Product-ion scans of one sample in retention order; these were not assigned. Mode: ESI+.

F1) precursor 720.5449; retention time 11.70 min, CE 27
86.0959: 0.020
95.0850: 0.022
184.0719: 1.000
185.0755: 0.138
577.5147: 0.055
578.5181: 0.067
579.5210: 0.558

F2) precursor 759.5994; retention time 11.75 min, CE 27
86.0960: 0.027
184.0721: 1.000
185.0753: 0.108

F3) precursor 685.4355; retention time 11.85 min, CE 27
685.2916: 0.007
685.3198: 0.005
685.4306: 1.000
685.5700: 0.007

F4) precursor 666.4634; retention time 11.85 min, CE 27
385.1446: 0.023
440.2033: 0.086
441.2063: 0.164
442.2091: 0.114
495.2627: 0.034
496.2656: 0.342
497.2686: 1.000
498.2715: 0.961
552.3275: 0.110
553.3310: 0.531
554.3339: 0.871
609.3931: 0.116
610.3962: 0.432
666.4584: 0.081

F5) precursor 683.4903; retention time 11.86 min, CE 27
440.2036: 0.026
441.2063: 0.057
442.2088: 0.036
495.2628: 0.024
496.2658: 0.194
497.2685: 0.546
498.2716: 0.525
552.3276: 0.128
553.3311: 0.629
554.3340: 0.995
608.3906: 0.025
609.3935: 0.312
610.3964: 1.000
666.4587: 0.466

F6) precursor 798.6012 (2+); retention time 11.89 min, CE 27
86.0959: 0.035
136.0608: 0.021
146.9809: 0.034
162.9545: 0.042
173.4978: 0.022
184.0720: 1.000
185.0756: 0.023
625.5115: 0.033
626.5157: 0.030
739.4623: 0.072
749.5029: 0.027
750.5085: 0.030
786.5934: 0.021
787.5993: 0.020
798.5992: 0.064
808.5759: 0.035
809.5807: 0.039

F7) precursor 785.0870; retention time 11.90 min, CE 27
86.0960: 0.034
184.0721: 1.000
185.0753: 0.023

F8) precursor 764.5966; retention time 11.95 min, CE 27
86.0960: 0.031
184.0719: 1.000
185.0755: 0.426
186.0762: 0.413
187.0796: 0.107
764.5894: 0.039

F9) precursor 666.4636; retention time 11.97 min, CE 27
385.1427: 0.021
440.2032: 0.085
441.2062: 0.181
442.2091: 0.131
495.2606: 0.029
496.2656: 0.328
497.2685: 1.000
498.2714: 0.959
552.3289: 0.099
553.3309: 0.567
554.3337: 0.874
609.3929: 0.122
610.3963: 0.421
666.4581: 0.076

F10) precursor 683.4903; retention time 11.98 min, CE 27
440.2032: 0.027
441.2073: 0.034
442.2094: 0.023
495.2621: 0.021
496.2657: 0.184
497.2686: 0.535
498.2715: 0.525
552.3272: 0.141
553.3307: 0.620
554.3337: 0.991
608.3898: 0.032
609.3931: 0.307
610.3961: 1.000
615.4924: 0.078
666.4584: 0.496

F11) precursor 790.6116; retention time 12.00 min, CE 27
86.0959: 0.043
124.9991: 0.020
184.0720: 1.000
185.0755: 0.428
186.0763: 0.425
187.0797: 0.097
605.5452: 0.068
790.6066: 0.034

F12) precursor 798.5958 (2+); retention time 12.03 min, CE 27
86.0959: 0.052
146.9807: 0.082
184.0719: 1.000
185.0754: 0.058
603.5297: 0.021
625.5118: 0.083
626.5151: 0.087
739.4607: 0.040
749.5040: 0.061
750.5068: 0.062
786.5944: 0.040
787.5986: 0.048
798.6046: 0.042
808.5765: 0.085
809.5798: 0.093
810.5824: 0.027

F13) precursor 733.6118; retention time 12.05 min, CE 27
86.0960: 0.027
184.0721: 1.000
185.0754: 0.185
186.0762: 0.076

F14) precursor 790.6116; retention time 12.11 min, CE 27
86.0959: 0.042
124.9990: 0.022
184.0719: 1.000
185.0754: 0.413
186.0762: 0.404
187.0797: 0.091
605.5451: 0.068
790.6085: 0.034

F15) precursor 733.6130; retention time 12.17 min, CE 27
86.0960: 0.025
184.0721: 1.000
185.0754: 0.072
186.0762: 0.030

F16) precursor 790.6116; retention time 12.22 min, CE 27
86.0959: 0.043
184.0719: 1.000
185.0755: 0.409
186.0762: 0.387
187.0797: 0.093
605.5453: 0.076
790.6105: 0.035

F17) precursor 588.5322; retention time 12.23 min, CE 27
588.5281: 1.000
588.6395: 0.006

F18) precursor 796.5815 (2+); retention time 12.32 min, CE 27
86.0959: 0.178
146.9807: 0.553
184.0719: 0.419
591.5302: 0.216
599.4968: 0.049
600.5007: 0.056
613.5116: 0.898
625.5112: 0.062
626.5130: 0.058
723.4846: 0.044
724.4886: 0.043
737.5042: 0.826
749.5033: 0.042
782.5620: 0.061
783.5635: 0.057
796.5756: 1.000
808.5736: 0.053
809.5794: 0.064

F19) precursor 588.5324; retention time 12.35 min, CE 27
173.5029: 0.013
588.5281: 1.000

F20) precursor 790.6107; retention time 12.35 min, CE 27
86.0959: 0.044
184.0719: 1.000
185.0755: 0.375
186.0762: 0.335
187.0797: 0.074
605.5455: 0.084
790.6118: 0.023

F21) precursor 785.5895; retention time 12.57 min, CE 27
86.0959: 0.033
184.0719: 1.000
185.0754: 0.107

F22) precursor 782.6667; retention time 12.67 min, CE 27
81.0694: 0.036
86.0959: 0.066
95.0850: 0.046
107.0849: 0.039
109.1006: 0.037
119.0847: 0.033
121.1004: 0.036
135.1159: 0.033
146.9807: 0.158
147.1158: 0.038
149.1315: 0.026
184.0720: 1.000
335.2552: 0.051
577.5150: 0.063
599.4973: 0.187
599.5530: 0.072
723.4881: 0.071
723.5472: 0.034

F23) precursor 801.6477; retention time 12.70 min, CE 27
86.0960: 0.030
184.0720: 1.000
185.0753: 0.023

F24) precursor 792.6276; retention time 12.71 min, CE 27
86.0959: 0.044
146.9807: 0.029
184.0720: 1.000
185.0755: 0.401
186.0763: 0.362
187.0797: 0.085
493.3857: 0.020
733.5098: 0.031
792.6295: 0.029

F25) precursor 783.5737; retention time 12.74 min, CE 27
81.0694: 0.025
86.0960: 0.075
95.0849: 0.025
109.1005: 0.024
121.1003: 0.023
146.9807: 0.177
147.1160: 0.024
184.0719: 1.000
185.0755: 0.103
335.2553: 0.038
336.2588: 0.033
578.5184: 0.050
599.4957: 0.023
599.5533: 0.027
600.5004: 0.145
600.5559: 0.103
724.4899: 0.059
724.5478: 0.091

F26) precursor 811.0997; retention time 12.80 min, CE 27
86.0960: 0.193
146.9808: 0.891
467.2501: 0.048
605.5462: 0.343
606.5496: 0.068
627.5280: 1.000
628.5306: 0.210
751.5197: 0.406
752.5223: 0.104

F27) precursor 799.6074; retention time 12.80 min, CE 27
86.0959: 0.071
146.9807: 0.123
184.0719: 1.000
185.0754: 0.058
605.5459: 0.042
616.5597: 0.046
627.5275: 0.117
628.5319: 0.026
740.5508: 0.056
751.5199: 0.052

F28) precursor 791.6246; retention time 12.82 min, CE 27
86.0959: 0.035
124.9990: 0.021
184.0720: 1.000
185.0754: 0.317
186.0762: 0.213
187.0796: 0.028
791.6202: 0.028

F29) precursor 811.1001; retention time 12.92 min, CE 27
86.0959: 0.192
146.9808: 0.890
467.2499: 0.051
605.5459: 0.344
606.5496: 0.069
627.5278: 1.000
628.5307: 0.212
751.5193: 0.391
752.5222: 0.101

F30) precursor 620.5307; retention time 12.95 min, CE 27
95.0850: 0.006
224.2356: 0.058
234.2197: 0.016
235.2235: 0.008
236.2354: 0.227
254.2458: 0.031
262.2509: 0.021
264.2668: 0.013
384.3806: 0.006
590.5829: 0.013
602.5820: 0.036
620.5261: 1.000

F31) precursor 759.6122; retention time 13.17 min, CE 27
86.0960: 0.027
184.0721: 1.000

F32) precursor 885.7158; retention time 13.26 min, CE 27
335.2167: 0.109
551.5006: 0.007
587.4622: 0.006
588.4678: 0.007
600.5044: 0.006
629.4706: 0.112
885.7089: 1.000

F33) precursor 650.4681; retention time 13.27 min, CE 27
338.3393: 0.012
339.3230: 0.009
348.1781: 0.011
349.1805: 0.015
387.2325: 0.005
441.2874: 0.006
442.2920: 0.022
443.2951: 0.043
444.2981: 0.032
593.3976: 0.006
594.4017: 0.021
650.4641: 1.000

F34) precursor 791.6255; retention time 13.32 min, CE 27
86.0959: 0.031
184.0720: 1.000
185.0755: 0.175
186.0762: 0.121

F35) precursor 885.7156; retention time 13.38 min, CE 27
95.0847: 0.005
210.1836: 0.009
335.2166: 0.106
551.4991: 0.009
573.4822: 0.006
588.4669: 0.006
593.5074: 0.005
594.5117: 0.008
600.5021: 0.006
629.4703: 0.118
885.7086: 1.000

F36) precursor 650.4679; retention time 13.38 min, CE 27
337.2707: 0.005
338.3388: 0.011
339.3229: 0.008
348.1773: 0.012
349.1803: 0.012
350.1833: 0.005
387.2330: 0.006
442.2914: 0.024
443.2949: 0.041
444.2980: 0.032
593.3984: 0.007
594.4007: 0.022
632.6292: 0.008
650.4639: 1.000

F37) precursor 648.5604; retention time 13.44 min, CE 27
147.1158: 0.095
291.1122: 0.092
347.1745: 0.240
348.1779: 0.214
385.2263: 0.093
386.2299: 0.116
441.2886: 0.497
442.2918: 1.000
592.3954: 0.338
648.5563: 0.660

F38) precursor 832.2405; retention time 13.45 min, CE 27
91.0568: 0.059
149.0436: 0.091
167.0542: 0.105
184.0720: 0.332
221.0827: 0.167
225.0412: 0.115
239.0930: 0.251
281.0489: 0.117
285.0077: 0.159
299.0593: 0.456
341.0156: 0.065
344.9744: 0.071
355.0671: 1.000
359.0256: 0.214
373.0770: 0.054
415.0336: 0.149
418.9926: 0.055
429.0856: 0.078

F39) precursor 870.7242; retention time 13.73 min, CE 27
109.1002: 0.006
184.0719: 0.030
277.2142: 0.005
293.2064: 0.047
294.2097: 0.023
319.2213: 0.012
320.2256: 0.006
321.2379: 0.023
322.2411: 0.016
587.4583: 0.017
588.4629: 0.036
599.4979: 0.007
600.4991: 0.005
613.4756: 0.038
614.4789: 0.080
616.4950: 0.010
642.5071: 0.011
870.7161: 1.000

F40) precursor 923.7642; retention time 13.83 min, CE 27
123.1156: 0.006
129.1013: 0.021
277.2137: 0.007
319.2217: 0.013
320.2250: 0.017
321.2378: 0.049
322.2407: 0.020
323.2521: 0.009
601.5165: 0.006
603.5281: 0.011
623.4952: 0.008
625.5098: 0.014
639.4900: 0.014
640.4948: 0.038
641.5040: 0.123
642.5094: 0.014
643.5167: 0.036
923.7557: 1.000

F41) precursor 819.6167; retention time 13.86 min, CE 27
86.0958: 0.011
91.0666: 0.036
91.0702: 0.011
184.0720: 0.388
185.0755: 0.086
186.0762: 0.053
819.6111: 1.000

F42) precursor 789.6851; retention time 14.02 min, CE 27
86.0959: 0.030
184.0719: 1.000
185.0754: 0.079

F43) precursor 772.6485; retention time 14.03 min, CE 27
89.0050: 0.088
115.0205: 0.297
143.0151: 1.000
161.0255: 0.061
184.0719: 0.197
413.3054: 0.059

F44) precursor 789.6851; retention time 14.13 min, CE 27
86.0960: 0.025
184.0720: 1.000
185.0755: 0.073

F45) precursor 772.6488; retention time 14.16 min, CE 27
89.0050: 0.087
115.0205: 0.311
143.0152: 1.000
161.0255: 0.051
184.0720: 0.390
207.1003: 0.083
413.3047: 0.055

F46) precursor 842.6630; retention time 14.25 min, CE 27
81.0694: 0.039
86.0959: 0.037
95.0850: 0.052
109.1005: 0.035
121.1003: 0.040
123.1160: 0.026
135.1159: 0.036
184.0719: 1.000
263.2345: 0.029
337.2714: 0.038
543.4368: 0.024
545.4523: 0.262
547.4678: 0.029
571.4673: 0.030
573.4833: 0.043
599.4990: 0.220
601.5146: 0.086
603.5300: 0.026

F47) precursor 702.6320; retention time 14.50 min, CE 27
89.0051: 0.167
90.0084: 0.027
91.0009: 0.077
115.0206: 0.316
116.0239: 0.077
117.0164: 0.162
143.0154: 1.000
144.0187: 0.295
145.0110: 0.531
161.0257: 0.079
162.0294: 0.024
163.0216: 0.043
413.3057: 0.020
414.3091: 0.056
415.3060: 0.055

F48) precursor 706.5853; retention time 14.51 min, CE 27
706.4357: 0.007
706.4646: 0.006
706.5807: 1.000
706.6971: 0.005
706.7256: 0.007

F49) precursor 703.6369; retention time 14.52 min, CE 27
89.0050: 0.128
90.0082: 0.028
91.0008: 0.159
115.0205: 0.242
116.0238: 0.073
117.0163: 0.291
118.0196: 0.038
143.0152: 0.658
144.0187: 0.287
145.0110: 1.000
146.0142: 0.173
161.0255: 0.044
162.0290: 0.024
163.0215: 0.083
414.3087: 0.025
415.3056: 0.050
416.3054: 0.058

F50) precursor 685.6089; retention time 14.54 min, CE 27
89.0050: 0.227
90.0082: 0.034
91.0008: 0.113
115.0205: 0.411
116.0238: 0.097
117.0162: 0.207
143.0151: 1.000
144.0186: 0.316
145.0109: 0.565
161.0256: 0.069
163.0212: 0.045

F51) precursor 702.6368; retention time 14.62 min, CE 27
89.0051: 0.175
90.0083: 0.028
91.0008: 0.083
115.0205: 0.333
116.0238: 0.082
117.0163: 0.162
143.0152: 1.000
144.0187: 0.315
145.0109: 0.564
161.0256: 0.071
162.0291: 0.024
163.0215: 0.041
414.3086: 0.053
415.3065: 0.053

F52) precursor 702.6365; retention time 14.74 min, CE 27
89.0051: 0.162
90.0085: 0.024
91.0008: 0.080
115.0205: 0.312
116.0239: 0.074
117.0163: 0.155
143.0152: 1.000
144.0187: 0.303
145.0110: 0.518
161.0255: 0.076
162.0293: 0.026
163.0214: 0.045
414.3090: 0.054
415.3059: 0.049

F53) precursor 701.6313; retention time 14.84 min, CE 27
89.0051: 0.166
115.0205: 0.319
116.0238: 0.047
143.0151: 1.000
144.0187: 0.150
161.0255: 0.068
413.3047: 0.039
414.3083: 0.050

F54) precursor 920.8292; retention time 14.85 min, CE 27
81.0695: 0.128
83.0851: 0.102
95.0850: 0.199
97.1005: 0.097
109.1004: 0.122
121.1004: 0.093
245.2252: 0.100
265.2505: 0.095
339.2871: 0.087
341.3023: 0.102
577.5149: 0.255
601.5144: 0.258
603.5297: 0.210
605.5458: 1.000
607.5613: 0.188
619.5249: 0.661
621.5403: 0.343
647.5568: 0.110

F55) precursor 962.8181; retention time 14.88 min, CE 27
80.0491: 1.000
95.0850: 0.039
97.1006: 0.025
109.1004: 0.036
111.1160: 0.026
123.1159: 0.021
265.2501: 0.026
372.4521: 0.020
406.4609: 0.021
407.3492: 0.022
535.4329: 0.025
577.5150: 0.250
661.7397: 0.020
663.5883: 0.076
671.5934: 0.065
689.6005: 0.100

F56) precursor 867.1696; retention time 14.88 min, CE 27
95.0847: 0.128
263.9444: 0.107
267.2251: 0.097
406.4610: 0.123
435.3952: 0.118
491.3202: 0.121
535.3729: 0.119
551.4983: 0.237
577.5150: 0.187
578.5186: 0.268
579.5270: 1.000
593.5101: 0.208

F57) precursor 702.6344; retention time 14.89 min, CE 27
89.0051: 0.140
89.0590: 0.105
91.0006: 0.089
115.0206: 0.309
116.0238: 0.056
117.0163: 0.146
133.0850: 0.108
143.0152: 1.000
144.0187: 0.330
145.0110: 0.526
161.0255: 0.077
177.1110: 0.034
233.2142: 0.030
245.8244: 0.033
413.7883: 0.029
414.3086: 0.063
415.3038: 0.034
530.6082: 0.031

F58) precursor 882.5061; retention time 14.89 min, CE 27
82.9970: 0.320
86.0508: 0.329
107.9571: 0.352
148.8322: 0.475
148.8418: 1.000
148.8524: 0.440
148.8657: 0.349
165.9236: 0.316
215.0712: 0.415
258.9976: 0.297
312.3843: 0.387
415.8711: 0.400
473.4547: 0.362
599.4908: 0.439
602.5101: 0.501
625.5024: 0.618

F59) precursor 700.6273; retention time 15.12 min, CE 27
89.0051: 0.131
90.8827: 0.026
115.0205: 0.256
140.8496: 0.026
143.0152: 1.000
148.8143: 0.029
148.8364: 0.046
148.8470: 0.080
148.8579: 0.043
161.0255: 0.055
190.2255: 0.028
248.2515: 0.026
340.7022: 0.033
413.3074: 0.090
467.2193: 0.032
568.7933: 0.032

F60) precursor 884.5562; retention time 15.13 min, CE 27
107.1300: 0.378
139.8253: 0.323
406.3686: 0.459
406.4063: 0.385
406.4435: 0.434
459.8278: 0.502
587.5386: 0.621
600.4998: 0.444
601.5078: 1.000
602.5064: 0.438
627.5214: 0.655
695.5277: 0.363

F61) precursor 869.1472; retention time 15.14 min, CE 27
77.0401: 0.759
96.0681: 0.721
184.0724: 0.840
193.8341: 0.704
196.1354: 0.700
406.8346: 0.793
406.8690: 1.000
603.8763: 0.835

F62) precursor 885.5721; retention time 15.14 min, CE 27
97.1003: 0.353
106.9565: 0.242
407.9551: 0.282
407.9850: 0.438
408.0124: 0.319
516.5894: 0.267
596.4465: 0.279
601.5148: 0.457
603.5292: 1.000

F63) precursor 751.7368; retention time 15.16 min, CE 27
212.2355: 0.006
255.2298: 0.091
256.2334: 0.037
283.2609: 0.195
284.2642: 0.103
311.2921: 0.055
312.2953: 0.042
406.7598: 0.007
466.4587: 0.026
467.4621: 0.041
494.4893: 0.060
495.4929: 0.121
513.5026: 0.006
522.5197: 0.022
523.5237: 0.064
541.5335: 0.005
705.8327: 0.005
751.7314: 1.000

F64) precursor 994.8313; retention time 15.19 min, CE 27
119.0342: 0.026
136.0608: 1.000
751.1205: 0.021
958.6694: 0.021

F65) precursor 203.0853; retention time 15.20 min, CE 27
78.0785: 0.857
88.0371: 0.830
90.1030: 0.717
102.1173: 0.907
113.0952: 0.833
129.0395: 1.000
130.8904: 0.710
134.9375: 0.744
138.9365: 0.788

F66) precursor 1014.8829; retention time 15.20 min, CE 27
76.9641: 0.021
84.0802: 0.045
110.8578: 0.023
111.0910: 0.537
111.9971: 0.021
129.1011: 0.047
156.1120: 1.000
211.7896: 0.024
352.2731: 0.026
446.3147: 0.026

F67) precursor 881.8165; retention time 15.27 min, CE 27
95.0849: 0.080
97.9706: 0.216
97.9746: 0.102
265.2505: 0.069
575.4995: 0.051
577.5146: 0.569
579.5231: 0.103
580.5239: 0.154
581.5273: 0.137
582.5312: 0.061
597.4811: 0.098
599.4964: 1.000
601.5118: 0.052
603.5298: 0.382
606.5394: 0.062
607.5435: 0.078
608.5474: 0.051
625.5118: 0.641

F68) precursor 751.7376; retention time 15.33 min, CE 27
255.2295: 0.084
256.2329: 0.042
283.2610: 0.163
284.2643: 0.105
311.2732: 0.014
311.2914: 0.068
312.2955: 0.041
352.6723: 0.015
406.4885: 0.017
442.2408: 0.015
466.4583: 0.038
467.4620: 0.038
494.4904: 0.055
495.4929: 0.114
522.5219: 0.018
523.5214: 0.062
656.9344: 0.015
751.7316: 1.000

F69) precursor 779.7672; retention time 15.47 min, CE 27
255.2306: 0.038
256.2334: 0.019
262.0307: 0.005
283.2609: 0.178
284.2643: 0.104
311.2919: 0.092
312.2953: 0.054
406.3974: 0.005
406.4306: 0.006
406.4637: 0.005
494.4897: 0.038
495.4929: 0.069
522.5199: 0.070
523.5237: 0.123
540.5309: 0.005
550.5518: 0.012
551.5531: 0.024
779.7623: 1.000

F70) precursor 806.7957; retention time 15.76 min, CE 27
255.2291: 0.021
283.2608: 0.233
311.2712: 0.006
311.2918: 0.174
311.3126: 0.005
522.5206: 0.120
540.5310: 0.005
550.5515: 0.147
568.5626: 0.006
578.5814: 0.012
806.7897: 1.000

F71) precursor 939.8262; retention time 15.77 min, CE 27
80.0489: 0.021
406.7013: 0.014
599.4861: 0.021
604.5351: 0.015
626.5165: 0.027
627.5189: 0.033
635.5840: 0.021
636.5954: 0.015
637.6003: 0.014
655.5526: 0.013
656.5650: 0.020
657.5659: 0.036
658.5782: 0.013
659.5880: 0.013
682.5776: 0.016
683.5810: 0.021
881.7460: 0.050
939.8192: 1.000

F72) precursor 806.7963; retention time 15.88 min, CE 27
184.0721: 0.009
255.2298: 0.027
283.2609: 0.274
311.2919: 0.209
522.5209: 0.155
550.5515: 0.168
568.5620: 0.008
578.5839: 0.012
623.4963: 0.011
806.7900: 1.000

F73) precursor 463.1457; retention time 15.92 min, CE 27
91.0568: 0.119
149.0438: 0.096
150.0428: 0.032
167.0542: 0.099
168.0529: 0.028
225.0410: 0.031
226.0414: 0.021
325.9854: 0.021
341.0151: 0.069
342.0156: 0.195
343.9944: 0.035
359.0256: 0.346
360.0260: 1.000
430.0858: 0.230
446.1175: 0.021

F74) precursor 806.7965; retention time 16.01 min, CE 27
77.0199: 0.012
144.8221: 0.013
146.9804: 0.023
184.0719: 0.035
283.2607: 0.273
287.9976: 0.013
310.8310: 0.013
311.2921: 0.194
406.4326: 0.014
406.4652: 0.015
406.4940: 0.020
440.4972: 0.016
522.5211: 0.118
550.5510: 0.161
623.4943: 0.043
806.7902: 1.000

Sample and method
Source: Helicoverpa armigera
Acquired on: Thermo Fusion Tribrid Orbitrap
Method: positive mode
Time: late response (48 h)
Treatment: artificial diet (control)
Medium: artificial diet
Material: whole larvae
Run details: sample source: Late
Title: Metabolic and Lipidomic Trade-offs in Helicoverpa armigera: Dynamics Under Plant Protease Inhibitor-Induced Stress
